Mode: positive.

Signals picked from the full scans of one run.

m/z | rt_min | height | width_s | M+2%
427.882 | 0.72 | 6.4e1 | 4 | -
442.861 | 0.72 | 6.4e1 | 3 | -
398.896 | 0.72 | 6.4e1 | 4 | 76
267.928 | 0.72 | 6.3e1 | 2 | -
383.923 | 0.72 | 6.2e1 | 3 | -
216.948 | 0.72 | 5.6e1 | 3 | -
541.862 | 0.72 | 4.8e1 | 3 | -
105.964 | 0.72 | 4.6e1 | 4 | -
328.891 | 0.72 | 4.3e1 | 2 | -
130.018 | 0.72 | 4.0e1 | 3 | -
296.935 | 0.72 | 4.0e1 | 4 | -
385.914 | 0.72 | 3.9e1 | 3 | -
202.971 | 0.73 | 1.0e2 | 4 | -
151.952 | 0.73 | 6.1e1 | 5 | -
411.914 | 0.73 | 5.6e1 | 3 | -
542.861 | 0.73 | 5.1e1 | 3 | -
239.964 | 0.73 | 4.9e1 | 3 | -
129.023 | 0.73 | 4.8e1 | 4 | -
153.951 | 0.73 | 4.7e1 | 4 | -
376.800 | 0.78 | 7.9e1 | 2 | -
978.424 | 0.79 | 1.0e2 | 2 | -
1011.435 | 0.79 | 9.8e1 | 3 | -
928.461 | 0.79 | 9.8e1 | 3 | -
207.893 | 0.79 | 8.7e1 | 2 | -
954.472 | 0.79 | 9.1e1 | 3 | -
1342.270 | 0.79 | 7.7e1 | 2 | -
923.505 | 0.81 | 6.6e1 | 5 | -
376.790 | 0.84 | 1.0e2 | 3 | -
131.054 | 0.84 | 6.3e1 | 3 | -
270.195 | 0.85 | 5.5e1 | 2 | -
105.112 | 0.85 | 1.1e2 | 3 | -
104.357 | 0.85 | 9.3e1 | 2 | -
104.402 | 0.85 | 6.0e1 | 2 | -
120.067 | 0.85 | 4.8e1 | 3 | -
214.056 | 0.86 | 1.2e2 | 2 | -
102.055 | 0.86 | 8.9e1 | 2 | -
252.013 | 0.86 | 3.4e1 | 3 | -
159.075 | 0.87 | 1.3e2 | 4 | -
219.025 | 0.87 | 1.2e2 | 4 | -
604.998 | 0.89 | 4.5e1 | 8 | -
642.948 | 0.89 | 3.4e1 | 3 | -
263.086 | 0.90 | 4.8e1 | 2 | -
191.103 | 0.90 | 5.0e1 | 2 | -
427.080 | 0.91 | 1.1e2 | 3 | -
265.017 | 0.91 | 6.5e1 | 2 | -
1543.300 | 0.92 | 1.3e2 | 2 | -
203.149 | 0.92 | 9.0e1 | 3 | -
323.073 | 0.92 | 8.1e1 | 4 | -
118.084 | 0.92 | 5.4e1 | 3 | -
513.109 | 0.92 | 3.3e1 | 5 | -
580.136 | 0.93 | 1.3e2 | 2 | -
1227.292 | 0.93 | 1.1e2 | 3 | -
124.040 | 0.93 | 1.1e2 | 3 | -
945.224 | 0.93 | 8.8e1 | 2 | -
837.098 | 0.93 | 8.5e1 | 3 | -
476.152 | 0.93 | 7.4e1 | 3 | -
522.177 | 0.93 | 5.3e1 | 4 | -
671.070 | 0.93 | 3.3e1 | 3 | -
786.060 | 0.94 | 1.2e2 | 4 | -
337.083 | 0.94 | 8.3e1 | 3 | -
189.038 | 0.94 | 7.1e1 | 9 | -
115.039 | 0.94 | 6.4e1 | 4 | -
196.046 | 0.94 | 5.3e1 | 3 | -
263.089 | 0.94 | 4.6e1 | 3 | -
141.019 | 0.94 | 4.5e1 | 2 | -
133.060 | 0.94 | 4.4e1 | 8 | -
338.095 | 0.94 | 4.2e1 | 3 | -
143.036 | 0.94 | 4.1e1 | 4 | -
310.091 | 0.95 | 1.2e2 | 4 | -
349.051 | 0.95 | 7.8e1 | 7 | -
163.063 | 0.95 | 7.6e1 | 5 | -
265.013 | 0.95 | 6.9e1 | 5 | -
810.058 | 0.95 | 5.9e1 | 5 | -
787.074 | 0.95 | 5.9e1 | 3 | -
809.059 | 0.95 | 4.4e1 | 3 | -
157.013 | 0.95 | 4.4e1 | 18 | -
770.090 | 0.95 | 3.7e1 | 4 | -
129.019 | 0.95 | 3.2e1 | 8 | -
467.946 | 0.96 | 9.0e1 | 4 | -
466.960 | 0.96 | 4.8e1 | 5 | -
564.142 | 0.96 | 4.3e1 | 5 | -
460.185 | 0.98 | 6.2e1 | 5 | -
118.086 | 0.99 | 1.2e2 | 5 | -
601.861 | 0.99 | 3.6e1 | 4 | -
649.988 | 1.01 | 3.2e1 | 6 | -
495.000 | 1.02 | 5.8e1 | 4 | -
230.991 | 1.04 | 7.1e1 | 8 | -
435.948 | 1.04 | 3.4e1 | 13 | -
115.040 | 1.06 | 4.3e1 | 8 | -
260.970 | 1.06 | 3.4e1 | 6 | -
318.038 | 1.08 | 4.8e1 | 6 | -
131.038 | 1.08 | 3.2e1 | 5 | -
649.997 | 1.12 | 3.7e1 | 7 | -
543.114 | 1.12 | 5.2e1 | 5 | -
735.058 | 1.14 | 4.1e1 | 9 | -
346.041 | 1.15 | 4.9e1 | 7 | -
735.072 | 1.16 | 4.9e1 | 6 | -
230.989 | 1.18 | 4.3e1 | 4 | -
443.959 | 1.19 | 3.7e1 | 7 | -
362.995 | 1.19 | 3.4e1 | 4 | -
